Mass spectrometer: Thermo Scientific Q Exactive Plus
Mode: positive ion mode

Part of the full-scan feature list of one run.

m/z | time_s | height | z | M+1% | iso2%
513.638 | 664 | 2.7e6 | 3 | 77 | -
585.372 | 664 | 2.4e6 | - | - | -
558.100 | 664 | 2.3e6 | - | - | -
585.572 | 664 | 2.2e6 | - | - | -
585.171 | 664 | 1.9e6 | - | - | -
568.345 | 664 | 1.1e6 | - | - | -
581.966 | 664 | 1.1e6 | - | - | -
571.751 | 664 | 9.5e5 | - | - | -
571.951 | 664 | 8.7e5 | - | - | -
578.561 | 664 | 8.6e5 | - | - | -
582.167 | 664 | 8.2e5 | - | - | -
568.546 | 664 | 8.1e5 | - | - | -
575.156 | 664 | 8.1e5 | - | - | -
578.761 | 664 | 7.6e5 | - | - | -
568.144 | 664 | 7.3e5 | - | - | -
581.764 | 664 | 7.0e5 | - | - | -
496.611 | 664 | 7.0e5 | 3 | 68 | -
442.316 | 664 | 6.9e5 | - | - | -
574.955 | 664 | 6.8e5 | - | - | -
578.360 | 664 | 6.7e5 | - | - | -
582.368 | 664 | 6.4e5 | - | - | -
585.974 | 664 | 5.9e5 | - | - | -
673.888 | 664 | 5.8e5 | - | - | -
541.073 | 664 | 5.7e5 | - | - | -
572.152 | 664 | 5.7e5 | - | - | -
545.080 | 664 | 5.0e5 | 2 | 86 | -
557.849 | 665 | 2.1e6 | 2 | 75 | -
570.557 | 665 | 1.5e6 | - | - | -
761.439 | 665 | 1.4e6 | 2 | 84 | -
585.773 | 665 | 1.4e6 | - | - | -
570.758 | 665 | 1.3e6 | - | - | -
570.357 | 665 | 9.9e5 | - | - | -
539.329 | 665 | 9.1e5 | 2 | 58 | -
507.962 | 665 | 8.5e5 | 3 | 79 | -
571.549 | 665 | 8.4e5 | - | - | -
526.989 | 665 | 8.1e5 | 3 | 75 | -
502.286 | 665 | 7.9e5 | 3 | 83 | -
553.844 | 665 | 7.7e5 | - | - | -
539.582 | 665 | 7.5e5 | 2 | 41 | -
467.254 | 665 | 7.2e5 | 2 | 41 | -
558.602 | 665 | 7.1e5 | - | - | -
575.357 | 665 | 6.7e5 | - | - | -
553.592 | 665 | 6.5e5 | - | - | -
549.337 | 665 | 6.0e5 | 2 | 68 | -
540.823 | 665 | 5.0e5 | 2 | 69 | -
738.122 | 665 | 4.9e5 | 3 | 139 | -
432.241 | 665 | 4.9e5 | - | - | -
566.952 | 665 | 4.8e5 | - | - | -
567.152 | 665 | 4.7e5 | - | - | -
594.177 | 666 | 3.8e6 | - | - | -
589.302 | 666 | 3.7e6 | 1 | 37 | 6
594.377 | 666 | 3.2e6 | - | - | -
593.976 | 666 | 2.7e6 | - | - | -
580.556 | 666 | 1.6e6 | 1 | 43 | 16
594.578 | 666 | 1.6e6 | - | - | -
587.366 | 666 | 1.6e6 | - | - | -
577.150 | 666 | 1.3e6 | 1 | 36 | -
590.972 | 666 | 1.3e6 | - | - | -
590.771 | 666 | 1.3e6 | - | - | -
469.612 | 666 | 1.3e6 | 3 | 64 | -
590.571 | 666 | 1.1e6 | - | - | -
583.961 | 666 | 1.1e6 | - | - | -
591.173 | 666 | 1.0e6 | - | - | -
580.756 | 666 | 9.6e5 | - | - | -
584.161 | 666 | 9.6e5 | - | - | -
570.959 | 666 | 9.2e5 | - | - | -
594.779 | 666 | 8.8e5 | - | - | -
580.957 | 666 | 8.4e5 | - | - | -
583.760 | 666 | 8.2e5 | - | - | -
576.949 | 666 | 8.0e5 | - | - | -
587.164 | 666 | 7.5e5 | - | - | -
587.768 | 666 | 7.4e5 | - | - | -
577.553 | 666 | 7.3e5 | - | - | -
587.567 | 666 | 7.3e5 | - | - | -
556.936 | 666 | 5.9e5 | - | - | -
557.136 | 666 | 5.6e5 | - | - | -
575.756 | 666 | 5.6e5 | - | - | -
563.546 | 666 | 5.1e5 | - | - | -
752.926 | 666 | 5.1e5 | 2 | 65 | -
839.563 | 666 | 4.5e6 | 1 | 59 | 16
569.107 | 666 | 3.3e6 | 2 | 38 | -
568.856 | 666 | 3.0e6 | 2 | 77 | -
468.332 | 666 | 2.9e6 | 1 | 29 | -
564.850 | 666 | 1.9e6 | - | - | -
90.953 | 666 | 1.9e6 | - | - | -
579.362 | 666 | 1.7e6 | - | - | -
337.252 | 666 | 1.6e6 | - | - | -
589.561 | 666 | 1.6e6 | - | - | -
695.400 | 666 | 1.5e6 | 2 | 61 | -
585.955 | 666 | 1.5e6 | - | - | -
592.766 | 666 | 1.4e6 | 1 | 40 | 85
579.564 | 666 | 1.4e6 | - | - | -
579.162 | 666 | 1.3e6 | - | - | -
592.967 | 666 | 1.3e6 | - | - | -
556.338 | 666 | 1.3e6 | - | - | -
560.342 | 666 | 1.3e6 | 2 | 47 | -
564.599 | 666 | 1.2e6 | 2 | 81 | -
241.195 | 666 | 1.2e6 | - | - | -
599.978 | 666 | 1.2e6 | - | - | -
596.372 | 666 | 1.2e6 | - | - | -
595.970 | 666 | 1.1e6 | - | - | -
599.376 | 666 | 1.1e6 | - | - | -
572.352 | 666 | 1.0e6 | 1 | 59 | -
658.363 | 666 | 1.0e6 | 2 | 55 | -
560.594 | 666 | 9.0e5 | - | - | -
575.958 | 666 | 8.9e5 | - | - | -
431.276 | 666 | 8.9e5 | - | - | -
552.080 | 666 | 8.8e5 | - | - | -
577.351 | 666 | 8.7e5 | - | - | -
680.377 | 666 | 8.7e5 | 2 | 57 | -
556.087 | 666 | 8.6e5 | - | - | -
244.191 | 666 | 8.3e5 | - | - | -
91.054 | 666 | 8.0e5 | - | - | -
686.888 | 666 | 7.9e5 | - | - | -
581.157 | 666 | 7.9e5 | - | - | -
569.146 | 666 | 7.8e5 | - | - | -
584.561 | 666 | 7.8e5 | - | - | -
90.951 | 666 | 7.8e5 | - | - | -
463.936 | 666 | 7.8e5 | - | - | -
562.537 | 666 | 7.7e5 | - | - | -
579.764 | 666 | 7.7e5 | - | - | -
724.403 | 666 | 7.4e5 | 2 | 86 | -
576.158 | 666 | 7.2e5 | - | - | -
504.240 | 666 | 7.0e5 | - | - | -
572.552 | 666 | 6.9e5 | - | - | -
105.070 | 666 | 6.9e5 | - | - | -
565.540 | 666 | 6.8e5 | - | - | -
551.829 | 666 | 6.7e5 | - | - | -
565.741 | 666 | 6.4e5 | - | - | -
871.500 | 666 | 6.4e5 | - | - | -
226.180 | 666 | 6.2e5 | - | - | -
546.332 | 666 | 6.2e5 | - | - | -
752.798 | 666 | 6.0e5 | - | - | -
719.444 | 666 | 5.7e5 | - | - | -
119.085 | 666 | 5.7e5 | - | - | -
564.348 | 666 | 5.2e5 | - | - | -
603.585 | 666 | 4.8e5 | - | - | -
389.268 | 667 | 4.3e6 | 1 | 24 | -
528.313 | 667 | 3.8e6 | 3 | 77 | -
815.566 | 667 | 3.1e6 | 1 | 61 | -
603.183 | 667 | 2.9e6 | - | - | -
602.781 | 667 | 2.7e6 | - | - | -
603.383 | 667 | 2.1e6 | - | - | -
783.453 | 667 | 1.9e6 | 2 | 81 | -
599.777 | 667 | 1.8e6 | - | - | -
588.168 | 667 | 1.8e6 | - | - | -
599.577 | 667 | 1.8e6 | - | - | -
353.247 | 667 | 1.7e6 | - | - | -
589.361 | 667 | 1.5e6 | 1 | 29 | -
587.967 | 667 | 1.4e6 | - | - | -
596.171 | 667 | 1.4e6 | - | - | -
589.159 | 667 | 1.4e6 | 1 | 37 | -
516.961 | 667 | 1.4e6 | 3 | 87 | -
522.637 | 667 | 1.4e6 | 3 | 77 | -
550.588 | 667 | 1.4e6 | - | - | -
588.369 | 667 | 1.3e6 | - | - | -
550.337 | 667 | 1.1e6 | 2 | 83 | -
574.547 | 667 | 1.0e6 | - | - | -
90.839 | 667 | 1.0e6 | - | - | -
746.416 | 667 | 9.8e5 | 2 | 75 | -
832.593 | 667 | 9.3e5 | - | - | -
586.357 | 667 | 8.7e5 | - | - | -
586.156 | 667 | 8.3e5 | - | - | -
589.762 | 667 | 7.9e5 | - | - | -
584.763 | 667 | 7.7e5 | - | - | -
571.347 | 667 | 7.3e5 | - | - | -
571.142 | 667 | 7.3e5 | - | - | -
592.565 | 667 | 7.3e5 | - | - | -
586.557 | 667 | 7.0e5 | - | - | -
584.964 | 667 | 6.6e5 | - | - | -
511.621 | 667 | 6.3e5 | - | - | -
429.261 | 667 | 5.7e5 | - | - | -
577.952 | 667 | 5.5e5 | - | - | -
581.357 | 667 | 5.3e5 | - | - | -
586.758 | 667 | 5.0e5 | - | - | -
611.787 | 668 | 4.1e6 | - | - | -
611.988 | 668 | 3.5e6 | - | - | -
580.113 | 668 | 3.2e6 | - | - | -
579.863 | 668 | 3.1e6 | - | - | -
611.587 | 668 | 2.6e6 | - | - | -
484.287 | 668 | 1.7e6 | 3 | 60 | -
290.269 | 668 | 1.6e6 | - | - | -
598.166 | 668 | 1.5e6 | 1 | 20 | -
604.976 | 668 | 1.5e6 | - | - | -
597.174 | 668 | 1.4e6 | - | - | -
567.343 | 668 | 1.4e6 | - | - | -
608.382 | 668 | 1.4e6 | - | - | -
596.973 | 668 | 1.4e6 | - | - | -
596.772 | 668 | 1.3e6 | - | - | -
575.606 | 668 | 1.3e6 | 2 | 92 | -
561.595 | 668 | 1.2e6 | - | - | -
601.571 | 668 | 1.2e6 | - | - | -
561.344 | 668 | 1.2e6 | 2 | 44 | -
608.583 | 668 | 1.2e6 | - | - | -
601.772 | 668 | 1.1e6 | - | - | -
541.664 | 668 | 1.0e6 | - | - | -
597.965 | 668 | 1.0e6 | 1 | 36 | -
571.600 | 668 | 1.0e6 | - | - | -
575.857 | 668 | 9.6e5 | - | - | -
605.177 | 668 | 9.4e5 | 1 | 58 | 84
567.093 | 668 | 9.3e5 | - | - | -
594.962 | 668 | 8.9e5 | - | - | -
598.366 | 668 | 8.7e5 | - | - | -
604.776 | 668 | 8.1e5 | - | - | -
597.374 | 668 | 7.9e5 | - | - | -
593.567 | 668 | 7.8e5 | - | - | -
601.371 | 668 | 7.2e5 | - | - | -
472.936 | 668 | 6.5e5 | 3 | 78 | -
563.087 | 668 | 6.3e5 | - | - | -
593.366 | 668 | 6.0e5 | - | - | -
564.548 | 668 | 5.4e5 | - | - | -
459.596 | 668 | 4.9e5 | - | - | -
542.988 | 669 | 3.2e6 | 3 | 96 | -
620.593 | 669 | 2.2e6 | - | - | -
620.793 | 669 | 1.8e6 | - | - | -
620.392 | 669 | 1.5e6 | - | - | -
531.637 | 669 | 1.1e6 | 3 | 95 | -
537.313 | 669 | 1.0e6 | 3 | 87 | -
489.267 | 669 | 1.0e6 | - | - | -
617.187 | 669 | 1.0e6 | - | - | -
525.962 | 669 | 9.4e5 | 3 | 78 | -
606.971 | 669 | 9.4e5 | 1 | 22 | -
617.388 | 669 | 8.4e5 | - | - | -
603.766 | 669 | 8.3e5 | - | - | -
605.578 | 669 | 7.9e5 | - | - | -
578.351 | 669 | 7.4e5 | - | - | -
610.376 | 669 | 7.0e5 | - | - | -
583.355 | 669 | 6.7e5 | - | - | -
582.357 | 669 | 6.4e5 | - | - | -
478.612 | 669 | 5.6e5 | - | - | -
610.176 | 669 | 5.6e5 | 1 | 60 | -
613.581 | 669 | 5.0e5 | - | - | -
591.120 | 670 | 2.2e6 | - | - | -
590.869 | 670 | 1.7e6 | 2 | 75 | -
605.778 | 670 | 1.2e6 | - | - | -
605.979 | 670 | 1.1e6 | - | - | -
615.776 | 670 | 7.1e5 | - | - | -
606.770 | 670 | 7.1e5 | 1 | 41 | -
805.466 | 670 | 7.0e5 | 2 | 82 | -
582.606 | 670 | 6.8e5 | - | - | -
616.987 | 670 | 6.5e5 | - | - | -
574.345 | 670 | 6.2e5 | - | - | -
556.674 | 670 | 6.0e5 | - | - | -
574.093 | 670 | 6.0e5 | - | - | -
619.182 | 670 | 5.9e5 | - | - | -
578.099 | 670 | 5.6e5 | - | - | -
587.114 | 670 | 4.8e5 | - | - | -
573.843 | 670 | 4.7e5 | 1 | 29 | -
629.398 | 670 | 1.9e6 | - | - | -
629.598 | 670 | 1.6e6 | - | - | -
629.197 | 670 | 1.1e6 | - | - | -
614.584 | 670 | 1.0e6 | - | - | -
572.602 | 670 | 9.3e5 | - | - | -
527.337 | 670 | 9.2e5 | - | - | -
625.992 | 670 | 8.1e5 | - | - | -
614.784 | 670 | 7.6e5 | - | - | -
614.383 | 670 | 6.3e5 | - | - | -
572.853 | 670 | 5.9e5 | - | - | -
622.587 | 670 | 5.8e5 | - | - | -
614.986 | 670 | 5.2e5 | - | - | -
626.193 | 670 | 4.9e5 | - | - | -
474.272 | 670 | 4.8e5 | 3 | 74 | -
590.963 | 670 | 4.7e5 | - | - | -
557.664 | 671 | 3.0e6 | 3 | 84 | -
602.126 | 671 | 1.9e6 | - | - | -
498.962 | 671 | 1.7e6 | 3 | 65 | -
601.876 | 671 | 1.6e6 | 2 | 96 | -
638.203 | 671 | 1.3e6 | - | - | -
540.637 | 671 | 9.8e5 | 3 | 80 | -
551.988 | 671 | 9.7e5 | 3 | 84 | -
638.404 | 671 | 9.1e5 | - | - | -
534.842 | 671 | 9.0e5 | - | - | -
546.312 | 671 | 8.7e5 | 3 | 94 | -
487.612 | 671 | 8.0e5 | 3 | 64 | -
535.009 | 671 | 7.3e5 | - | - | -
638.002 | 671 | 7.2e5 | - | - | -
597.870 | 671 | 7.1e5 | - | - | -
602.628 | 671 | 6.2e5 | - | - | -
624.581 | 671 | 5.8e5 | - | - | -
493.287 | 671 | 5.7e5 | 3 | 71 | -
583.859 | 671 | 5.1e5 | - | - | -
597.619 | 671 | 4.9e5 | - | - | -
481.936 | 671 | 4.9e5 | 3 | 46 | -
506.278 | 672 | 1.7e6 | 1 | 29 | -
612.882 | 672 | 1.4e6 | 2 | 74 | -
613.133 | 672 | 1.3e6 | 2 | 48 | -
511.282 | 672 | 1.1e6 | 2 | 42 | -
542.179 | 672 | 1.1e6 | - | - | -
647.009 | 672 | 8.9e5 | - | - | -
453.231 | 672 | 8.7e5 | - | - | -
623.389 | 672 | 8.5e5 | - | - | -
583.608 | 672 | 7.1e5 | - | - | -
542.013 | 672 | 7.1e5 | 3 | 121 | -
623.589 | 672 | 6.6e5 | - | - | -
604.369 | 672 | 6.0e5 | - | - | -
571.015 | 672 | 5.8e5 | - | - | -
262.238 | 672 | 5.6e5 | - | - | -
646.808 | 672 | 5.4e5 | 2 | 88 | -
623.188 | 672 | 5.3e5 | - | - | -
533.309 | 672 | 5.1e5 | - | - | -
633.386 | 672 | 4.9e5 | - | - | -
600.366 | 672 | 4.9e5 | 1 | 41 | -
572.339 | 673 | 2.5e6 | 3 | 92 | -
513.638 | 673 | 1.5e6 | 3 | 78 | -
566.664 | 673 | 9.7e5 | 3 | 78 | -
560.988 | 673 | 9.2e5 | 3 | 79 | -
549.350 | 673 | 8.2e5 | 3 | 148 | -
594.365 | 673 | 6.6e5 | 2 | 66 | -
555.648 | 673 | 6.5e5 | 3 | 62 | -
632.194 | 673 | 6.5e5 | - | - | -
656.015 | 673 | 6.4e5 | - | - | -
507.963 | 673 | 6.4e5 | 3 | 74 | -
502.287 | 673 | 6.3e5 | 3 | 80 | -
594.615 | 673 | 6.1e5 | - | - | -
655.613 | 673 | 5.8e5 | - | - | -
488.947 | 673 | 5.3e5 | 3 | 83 | -
632.395 | 673 | 4.8e5 | - | - | -
624.140 | 674 | 1.7e6 | - | - | -
556.855 | 674 | 1.6e6 | - | - | -
623.889 | 674 | 1.2e6 | 2 | 89 | -
556.688 | 674 | 8.0e5 | 3 | 158 | -
218.154 | 674 | 7.5e5 | - | - | -
640.999 | 674 | 7.0e5 | - | - | -
585.690 | 674 | 5.5e5 | - | - | -
554.018 | 674 | 5.0e5 | - | - | -
564.193 | 674 | 1.3e6 | - | - | -
635.147 | 674 | 1.1e6 | 2 | 46 | -
469.352 | 674 | 9.7e5 | - | - | -
564.360 | 674 | 9.0e5 | - | - | -
634.895 | 674 | 8.4e5 | 2 | 105 | -
581.339 | 674 | 8.4e5 | 3 | 86 | -
575.664 | 674 | 8.3e5 | 3 | 79 | -
569.988 | 674 | 7.5e5 | 3 | 82 | -
605.621 | 674 | 6.0e5 | - | - | -
649.804 | 674 | 5.0e5 | - | - | -
587.015 | 675 | 2.4e6 | 3 | 91 | -
528.313 | 675 | 1.6e6 | 3 | 83 | -
571.698 | 675 | 1.0e6 | - | - | -
533.293 | 675 | 8.6e5 | - | - | -
503.623 | 675 | 7.5e5 | 3 | 73 | -
516.962 | 675 | 6.2e5 | 3 | 72 | -
522.638 | 675 | 6.0e5 | 3 | 81 | -
560.180 | 675 | 4.9e5 | - | - | -
601.690 | 676 | 2.6e6 | 3 | 91 | -
442.337 | 676 | 2.5e6 | 1 | 23 | -
646.153 | 676 | 1.1e6 | - | - | -
645.902 | 676 | 9.0e5 | 2 | 82 | -
596.015 | 676 | 8.4e5 | 3 | 103 | -
520.529 | 676 | 6.5e5 | - | - | -
584.664 | 676 | 6.4e5 | 3 | 99 | -
616.628 | 676 | 5.8e5 | - | - | -
559.185 | 676 | 4.8e5 | - | - | -
407.279 | 677 | 3.5e6 | 1 | 27 | -
542.989 | 677 | 1.8e6 | 3 | 82 | -
586.206 | 677 | 1.5e6 | - | - | -
586.373 | 677 | 1.3e6 | - | - | -
657.159 | 677 | 1.1e6 | - | - | -
529.334 | 677 | 9.9e5 | - | - | -
537.313 | 677 | 9.0e5 | 3 | 52 | -
518.298 | 677 | 8.8e5 | 3 | 69 | -
531.638 | 677 | 8.0e5 | 3 | 70 | -
656.909 | 677 | 7.5e5 | - | - | -
590.339 | 677 | 7.4e5 | 3 | 83 | -
529.134 | 677 | 7.0e5 | - | - | -
627.634 | 677 | 7.0e5 | - | - | -
577.336 | 677 | 6.5e5 | 3 | 60 | -
590.706 | 677 | 4.9e5 | - | - | -
424.306 | 678 | 3.1e6 | - | - | -
616.365 | 678 | 2.4e6 | 3 | 99 | -
371.258 | 678 | 1.9e6 | 1 | 24 | -
557.664 | 678 | 1.7e6 | 3 | 73 | -
593.543 | 678 | 1.1e6 | - | - | -
593.711 | 678 | 1.1e6 | - | - | -
555.308 | 678 | 9.3e5 | 2 | 48 | -
610.690 | 678 | 8.9e5 | 3 | 91 | -
605.014 | 678 | 7.4e5 | 3 | 97 | -
546.313 | 678 | 6.7e5 | 3 | 84 | -
524.321 | 678 | 5.7e5 | - | - | -
599.674 | 678 | 5.6e5 | - | - | -
593.376 | 678 | 5.5e5 | - | - | -
598.043 | 678 | 4.8e5 | - | - | -
638.389 | 678 | 4.7e5 | - | - | -
631.040 | 678 | 2.1e6 | 3 | 107 | -
348.274 | 678 | 1.4e6 | 1 | 21 | -
546.944 | 678 | 1.1e6 | - | - | -
532.973 | 678 | 9.2e5 | 3 | 66 | -
608.218 | 678 | 8.4e5 | - | - | -
551.989 | 678 | 8.0e5 | - | - | -
619.690 | 678 | 6.7e5 | 3 | 101 | -
259.097 | 678 | 5.8e5 | - | - | -
353.230 | 678 | 5.5e5 | - | - | -
608.051 | 678 | 5.4e5 | - | - | -
591.358 | 678 | 4.9e5 | - | - | -
456.317 | 678 | 4.8e5 | - | - | -
572.339 | 679 | 1.8e6 | - | - | -
555.750 | 679 | 1.1e6 | - | - | -
555.549 | 679 | 9.0e5 | - | - | -
614.015 | 679 | 8.2e5 | 3 | 73 | -
555.951 | 679 | 8.1e5 | - | - | -
625.365 | 679 | 7.8e5 | 3 | 98 | -
